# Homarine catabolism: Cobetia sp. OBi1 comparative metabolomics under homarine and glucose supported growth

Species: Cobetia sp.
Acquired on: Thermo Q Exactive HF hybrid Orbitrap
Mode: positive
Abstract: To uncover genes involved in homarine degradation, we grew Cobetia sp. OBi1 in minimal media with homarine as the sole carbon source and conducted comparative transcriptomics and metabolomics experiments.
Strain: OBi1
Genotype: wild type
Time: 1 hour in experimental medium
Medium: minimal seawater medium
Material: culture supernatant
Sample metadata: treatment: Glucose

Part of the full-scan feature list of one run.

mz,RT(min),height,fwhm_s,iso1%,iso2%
258.280,3.90,3.4e4,48,-,-
180.113,3.90,2.3e4,7,-,-
220.170,3.90,2.1e4,33,-,-
152.107,3.92,1.9e4,8,-,-
315.301,3.93,7.9e4,24,-,-
174.149,3.93,7.0e4,8,-,-
213.160,3.93,3.8e4,34,-,-
121.029,3.93,2.7e4,44,-,-
84.082,3.93,2.4e4,21,-,-
371.093,3.93,2.1e4,10,-,-
136.062,3.93,2.1e4,8,-,-
329.149,3.93,1.9e4,19,-,-
258.170,3.97,1.3e5,10,-,-
137.071,3.97,1.1e5,30,-,-
157.170,3.97,6.9e4,101,-,-
82.066,3.97,5.5e4,35,-,-
154.087,3.97,3.0e4,73,-,-
165.103,3.97,2.6e4,12,-,-
208.101,3.98,1.3e5,13,-,-
105.045,3.98,7.2e4,10,-,-
399.110,3.98,4.5e4,25,-,-
475.298,3.98,4.0e4,69,-,-
154.123,3.98,2.9e4,31,-,-
253.158,3.98,2.8e4,5,-,-
100.040,3.98,2.7e4,51,-,-
227.414,3.98,2.4e4,16,-,-
171.138,3.98,1.9e4,17,-,-
215.065,3.98,1.8e4,8,-,-
102.067,4.00,3.1e4,83,-,-
166.080,4.00,2.9e4,22,-,-
709.515,4.00,2.5e4,7,-,-
342.108,4.01,4.0e4,42,-,-
371.327,4.01,3.6e4,72,-,-
172.134,4.01,3.5e4,42,-,-
128.082,4.01,2.8e4,17,-,-
332.186,4.01,2.8e4,59,-,-
420.215,4.01,2.8e4,26,-,-
109.102,4.01,2.3e4,43,-,-
200.128,4.01,2.0e4,6,-,-
129.066,4.03,4.7e4,38,-,-
247.167,4.03,3.5e4,49,-,-
240.077,4.03,2.8e4,49,-,-
202.217,4.03,2.6e4,28,-,-
116.127,4.03,2.6e4,11,-,-
358.234,4.03,2.5e4,17,-,-
72.045,4.03,2.4e4,9,-,-
156.085,4.03,2.1e4,14,-,-
127.062,4.03,2.1e4,10,-,-
155.118,4.03,2.0e4,20,-,-
151.050,4.03,1.7e4,11,-,-
312.196,4.04,8.3e4,26,-,-
161.096,4.04,5.0e4,70,-,-
472.177,4.04,3.3e4,66,-,-
153.077,4.04,3.0e4,85,-,-
126.092,4.04,2.8e4,51,-,-
344.299,4.04,2.2e4,13,-,-
168.066,4.04,2.1e4,9,-,-
383.400,4.06,1.1e5,48,-,-
88.040,4.06,7.3e4,23,-,-
300.159,4.06,6.1e4,36,-,-
234.186,4.06,4.9e4,44,-,-
189.135,4.06,3.3e4,41,-,-
127.123,4.06,3.0e4,5,-,-
155.155,4.06,2.8e4,26,-,-
314.148,4.06,2.6e4,15,-,-
295.128,4.06,2.4e4,30,-,-
273.127,4.06,2.2e4,15,-,-
396.062,4.06,2.2e4,20,-,-
135.077,4.06,2.0e4,5,-,-
327.207,4.07,1.1e5,36,-,-
663.455,4.07,2.9e4,69,-,-
368.048,4.07,2.5e4,25,-,-
338.093,4.07,2.0e4,10,-,-
183.102,4.07,1.8e4,11,-,-
143.082,4.09,4.2e4,67,-,-
158.082,4.09,2.4e4,29,-,-
232.155,4.09,2.2e4,19,-,-
169.002,4.09,2.1e4,8,-,-
144.081,4.09,1.8e4,6,-,-
371.093,4.10,2.3e4,22,-,-
244.119,4.10,2.1e4,12,-,-
182.103,4.10,1.8e4,7,-,-
282.031,4.12,2.6e4,9,-,-
120.081,4.12,2.5e4,9,-,-
286.118,4.12,2.4e4,27,-,-
355.369,4.12,1.8e4,8,-,-
520.356,4.13,1.3e5,35,-,-
214.062,4.13,9.4e4,71,-,-
125.043,4.13,2.9e4,31,-,-
228.123,4.13,2.6e4,16,-,-
187.087,4.13,1.9e4,10,-,-
122.024,4.15,8.1e4,22,-,-
177.114,4.15,2.3e4,12,-,-
203.082,4.15,2.3e4,17,-,-
102.056,4.15,2.1e4,15,-,-
521.169,4.15,2.0e4,14,-,-
105.045,4.16,9.5e4,18,-,-
313.176,4.16,3.0e4,67,-,-
216.124,4.16,2.3e4,11,-,-
264.160,4.16,2.2e4,10,-,-
136.062,4.16,1.8e4,8,-,-
383.115,4.18,1.4e5,12,-,-
240.104,4.18,7.6e4,29,-,-
187.062,4.18,4.0e4,30,-,-
240.233,4.18,2.2e4,21,-,-
188.071,4.18,2.2e4,7,-,-
134.072,4.18,1.9e4,10,-,-
511.069,4.18,1.8e4,8,-,-
115.087,4.19,5.1e4,30,-,-
101.080,4.19,4.2e4,11,-,-
196.081,4.19,2.6e4,19,-,-
344.228,4.19,1.8e4,5,-,-
326.175,4.21,1.3e5,15,-,-
182.118,4.21,4.8e4,29,-,-
493.328,4.21,3.2e4,77,-,-
425.125,4.21,2.9e4,5,-,-
299.044,4.22,5.0e4,36,-,-
681.485,4.22,2.5e4,5,-,-
244.119,4.22,2.3e4,13,-,-
297.042,4.22,2.3e4,16,-,-
156.029,4.22,2.2e4,5,-,-
184.003,4.22,2.2e4,11,-,-
89.060,4.22,2.1e4,7,-,-
165.103,4.22,1.8e4,5,-,-
129.103,4.24,9.0e4,15,-,-
89.035,4.24,2.1e4,8,-,-
396.110,4.25,8.0e4,13,-,-
521.359,4.25,4.8e4,35,-,-
279.160,4.25,3.9e4,6,-,-
97.065,4.25,3.2e4,16,-,-
152.107,4.25,2.3e4,9,-,-
150.055,4.27,5.0e4,28,-,-
200.071,4.27,4.9e4,35,-,-
95.025,4.28,1.6e5,377,-,-
257.153,4.28,7.1e4,32,-,-
123.941,4.28,3.8e4,29,-,-
89.073,4.28,3.8e4,14,-,-
384.403,4.28,3.1e4,48,-,-
262.144,4.28,3.0e4,32,-,-
186.953,4.28,3.0e4,27,-,-
319.055,4.28,2.8e4,15,-,-
122.061,4.28,2.7e4,28,-,-
135.077,4.28,2.5e4,7,-,-
134.060,4.28,2.4e4,14,-,-
270.149,4.28,1.7e4,7,-,-
283.070,4.30,1.1e5,45,-,-
286.160,4.30,7.8e4,26,-,-
249.103,4.30,6.6e4,26,-,-
180.109,4.30,5.1e4,39,-,-
141.114,4.30,3.7e4,39,-,-
140.011,4.30,3.0e4,50,-,-
158.082,4.30,2.8e4,46,-,-
279.020,4.30,2.6e4,43,-,-
162.103,4.30,2.4e4,12,-,-
405.135,4.30,2.2e4,12,-,-
314.148,4.30,1.9e4,5,-,-
108.069,4.30,1.7e4,6,-,-
193.134,4.31,3.2e4,46,-,-
228.124,4.31,2.6e4,12,-,-
177.114,4.31,2.5e4,5,-,-
203.101,4.31,2.5e4,14,-,-
155.118,4.31,2.2e4,7,-,-
337.330,4.31,1.8e4,16,-,-
288.254,4.33,2.5e4,6,-,-
223.977,4.34,9.7e4,37,-,-
107.967,4.34,8.0e4,36,-,-
256.264,4.34,7.6e4,31,-,-
256.166,4.34,3.6e4,33,-,-
180.982,4.34,3.3e4,67,-,-
251.985,4.34,3.1e4,79,-,-
407.050,4.34,2.9e4,58,-,-
218.154,4.34,1.8e4,4,-,-
112.040,4.36,6.8e4,34,-,-
96.056,4.36,6.8e4,10,-,-
336.327,4.36,6.1e4,56,-,-
231.077,4.36,5.6e4,32,-,-
200.129,4.36,2.9e4,15,-,-
310.311,4.36,2.9e4,22,-,-
135.067,4.36,2.8e4,23,-,-
180.102,4.36,2.8e4,60,-,-
114.067,4.36,2.7e4,15,-,-
113.046,4.36,2.7e4,20,-,-
201.066,4.36,2.4e4,21,-,-
284.295,4.36,2.3e4,14,-,-
156.139,4.36,2.3e4,13,-,-
100.088,4.36,1.8e4,5,-,-
259.166,4.36,1.8e4,5,-,-
127.051,4.37,1.0e5,54,-,-
164.046,4.37,5.4e4,25,-,-
156.029,4.37,4.2e4,11,-,-
195.088,4.37,3.8e4,31,-,-
355.369,4.37,3.3e4,11,-,-
241.004,4.37,3.2e4,29,-,-
217.118,4.37,3.1e4,9,-,-
334.311,4.37,2.7e4,23,-,-
150.086,4.37,2.6e4,5,-,-
165.103,4.37,2.2e4,7,-,-
134.097,4.37,2.0e4,13,-,-
148.040,4.37,2.0e4,12,-,-
134.090,4.39,7.2e4,5,-,-
136.051,4.39,6.6e4,25,-,-
117.114,4.39,5.9e4,17,-,-
117.066,4.39,4.9e4,24,-,-
180.096,4.39,3.0e4,15,-,-
366.374,4.39,2.3e4,22,-,-
226.160,4.39,2.3e4,4,-,-
85.040,4.39,2.2e4,7,-,-
213.094,4.39,1.9e4,24,-,-
217.061,4.40,1.1e5,42,-,-
230.045,4.40,7.0e4,8,-,-
191.046,4.40,6.3e4,20,-,-
133.084,4.40,5.3e4,6,-,-
230.056,4.40,5.2e4,20,-,-
182.109,4.40,4.5e4,8,-,-
186.113,4.40,2.9e4,33,-,-
219.048,4.40,2.3e4,14,-,-
316.285,4.40,2.2e4,12,-,-
215.089,4.40,2.0e4,8,-,-
183.102,4.40,2.0e4,12,-,-
154.050,4.42,1.6e5,33,-,-
99.056,4.42,1.5e5,56,-,-
242.106,4.42,5.9e4,42,-,-
113.059,4.42,4.3e4,18,-,-
135.056,4.42,4.1e4,27,-,-
227.071,4.42,3.7e4,12,-,-
220.119,4.42,3.7e4,10,-,-
151.092,4.42,3.6e4,42,-,-
166.080,4.42,3.3e4,11,-,-
220.170,4.42,2.9e4,36,-,-
150.067,4.42,2.8e4,20,-,-
536.167,4.42,2.1e4,8,-,-
159.031,4.42,2.0e4,6,-,-
167.045,4.43,3.8e4,35,-,-
182.045,4.43,1.8e4,6,-,-
135.097,4.45,1.4e5,11,17,-
213.160,4.45,2.0e4,9,-,-
181.061,4.47,3.2e4,7,-,-
138.092,4.47,3.2e4,51,-,-
207.125,4.47,2.9e4,60,-,-
97.065,4.47,2.6e4,20,-,-
109.102,4.47,2.6e4,18,-,-
349.166,4.47,2.3e4,5,-,-
500.190,4.47,1.9e4,6,-,-
362.043,4.48,3.5e4,11,-,-
198.149,4.48,2.9e4,14,-,-
182.082,4.48,2.5e4,11,-,-
169.098,4.48,2.4e4,5,-,-
97.085,4.48,2.3e4,17,-,-
155.155,4.48,2.1e4,5,-,-
102.067,4.50,2.9e4,16,-,-
134.072,4.50,2.5e4,10,-,-
400.993,4.50,2.4e4,5,-,-
84.058,4.51,3.7e4,71,-,-
236.074,4.51,2.7e4,37,-,-
170.027,4.53,2.9e4,31,-,-
187.145,4.53,2.6e4,38,-,-
108.045,4.53,2.3e4,7,-,-
60.058,4.54,7.3e4,12,-,-
128.954,4.54,3.2e4,9,-,-
377.145,4.54,1.9e4,11,-,-
113.046,4.54,1.9e4,7,-,-
177.114,4.56,2.7e4,19,-,-
273.090,4.57,1.4e5,30,-,-
217.089,4.57,3.1e4,88,-,-
193.134,4.57,2.1e4,5,-,-
164.093,4.57,2.0e4,5,-,-
134.118,4.59,8.9e4,26,-,-
182.103,4.59,4.3e4,12,-,-
233.112,4.59,4.0e4,76,-,-
216.124,4.59,4.0e4,25,-,-
84.082,4.59,3.0e4,24,-,-
91.042,4.59,2.4e4,25,-,-
398.041,4.59,2.2e4,7,-,-
185.165,4.59,2.0e4,6,-,-
450.195,4.60,8.4e4,63,-,-
165.991,4.60,2.8e4,22,-,-
330.264,4.60,2.7e4,52,-,-
160.134,4.60,2.5e4,24,-,-
295.026,4.60,2.4e4,5,-,-
397.974,4.60,2.2e4,12,-,-
89.072,4.62,5.4e4,22,-,-
358.130,4.62,4.1e4,43,-,-
294.207,4.62,2.9e4,63,-,-
167.093,4.62,2.7e4,28,-,-
663.455,4.62,2.6e4,14,-,-
190.070,4.63,8.3e4,23,-,-
105.045,4.63,7.7e4,16,-,-
210.134,4.63,3.6e4,13,-,-
96.290,4.63,2.9e4,4,-,-
154.123,4.63,2.7e4,5,-,-
165.076,4.63,2.3e4,18,-,-
131.163,4.65,7.6e4,318,-,-
235.913,4.65,3.3e4,11,-,-
128.082,4.65,3.0e4,47,-,-
134.072,4.65,2.5e4,37,-,-
681.484,4.65,2.2e4,10,-,-
72.045,4.65,1.8e4,7,-,-
62.061,4.66,1.5e5,180,-,-
123.941,4.66,2.0e4,7,-,-
85.052,4.66,1.9e4,9,-,-
478.209,4.68,4.5e4,50,-,-
208.021,4.68,2.6e4,11,-,-
437.044,4.68,2.3e4,15,-,-
144.081,4.68,2.2e4,26,-,-
472.177,4.69,3.3e4,47,-,-
203.101,4.69,2.2e4,13,-,-
128.107,4.71,2.7e4,6,-,-
428.276,4.71,2.3e4,23,-,-
436.343,4.72,5.1e4,115,-,-
141.047,4.74,1.2e5,22,-,-
210.044,4.74,1.1e5,15,-,-
178.058,4.74,3.9e4,159,-,-
154.098,4.74,3.6e4,31,-,-
213.160,4.74,3.3e4,6,-,-
721.507,4.74,3.2e4,12,-,-
95.019,4.74,3.1e4,45,-,-
230.093,4.74,2.8e4,15,-,-
153.077,4.74,2.8e4,10,-,-
233.915,4.74,2.2e4,15,-,-
166.087,4.75,7.2e4,18,-,-
96.290,4.75,5.5e4,9,-,-
95.801,4.75,5.4e4,14,-,-
120.081,4.75,5.2e4,17,-,-
175.140,4.75,4.0e4,15,-,-
140.082,4.75,3.9e4,20,-,-
148.040,4.75,3.2e4,16,-,-
215.089,4.75,3.0e4,15,-,-
210.197,4.75,2.9e4,37,-,-
359.206,4.75,2.4e4,14,-,-
126.092,4.75,2.3e4,8,-,-
489.087,4.75,2.2e4,6,-,-
198.150,4.75,1.9e4,14,-,-
404.079,4.77,1.2e5,21,-,-
346.026,4.77,9.0e4,23,-,-
240.104,4.77,7.5e4,5,-,-
227.409,4.77,4.0e4,11,-,-
95.975,4.77,3.8e4,26,-,-
473.266,4.77,3.5e4,50,-,-
102.067,4.77,2.4e4,15,-,-
147.056,4.78,1.1e5,51,-,-
166.050,4.78,6.7e4,22,-,-
708.512,4.78,6.3e4,60,-,-
127.125,4.78,5.5e4,17,-,-
371.327,4.78,3.6e4,40,-,-
258.280,4.78,3.6e4,32,-,-
294.207,4.78,3.1e4,6,-,-
334.311,4.78,2.9e4,11,-,-
397.974,4.78,2.7e4,5,-,-
297.050,4.80,1.5e5,303,-,-
357.968,4.80,3.8e4,34,-,-
133.064,4.80,3.8e4,19,-,-
189.114,4.80,3.1e4,56,-,-
195.088,4.80,2.7e4,9,-,-
391.083,4.80,2.5e4,12,-,-
191.082,4.81,3.8e4,14,-,-
247.167,4.81,3.0e4,39,-,-
95.037,4.81,2.7e4,12,-,-
104.037,4.83,4.3e4,68,-,-
96.114,4.83,4.1e4,20,-,-
126.078,4.83,2.8e4,13,-,-
400.992,4.83,2.6e4,6,-,-
127.062,4.83,2.2e4,6,-,-
98.049,4.84,1.2e5,22,-,-
105.045,4.84,7.8e4,33,-,-
340.084,4.84,7.1e4,24,-,-
388.212,4.84,4.2e4,43,-,-
173.131,4.84,4.0e4,17,-,-
279.020,4.84,3.7e4,8,-,-
420.215,4.84,2.7e4,20,-,-
150.113,4.84,2.4e4,11,-,-
245.150,4.84,2.3e4,8,-,-
304.176,4.84,2.2e4,9,-,-
101.108,4.86,4.2e4,30,-,-
231.040,4.86,3.6e4,31,-,-
279.160,4.86,3.4e4,42,-,-
155.155,4.86,3.0e4,14,-,-
60.067,4.86,2.0e4,6,-,-
153.103,4.86,1.9e4,5,-,-
211.108,4.87,5.5e4,36,-,-
275.118,4.87,4.3e4,19,-,-
298.163,4.87,4.2e4,52,-,-
273.254,4.87,3.7e4,37,-,-
220.170,4.87,3.2e4,23,-,-
179.064,4.87,2.7e4,28,-,-
97.065,4.87,2.6e4,18,-,-
384.359,4.87,2.0e4,9,-,-
158.118,4.89,4.2e4,49,-,-
310.045,4.89,4.2e4,47,-,-
140.107,4.89,3.7e4,27,-,-
273.127,4.89,3.4e4,52,-,-
511.069,4.89,3.3e4,50,-,-
88.051,4.89,2.9e4,77,-,-
318.301,4.89,2.9e4,24,-,-
137.065,4.89,1.9e4,7,-,-
368.099,4.90,7.2e4,57,-,-
191.054,4.90,4.8e4,30,-,-
286.213,4.90,3.2e4,27,-,-
138.092,4.90,3.1e4,7,-,-
227.212,4.90,3.0e4,28,-,-
77.039,4.90,2.8e4,14,-,-
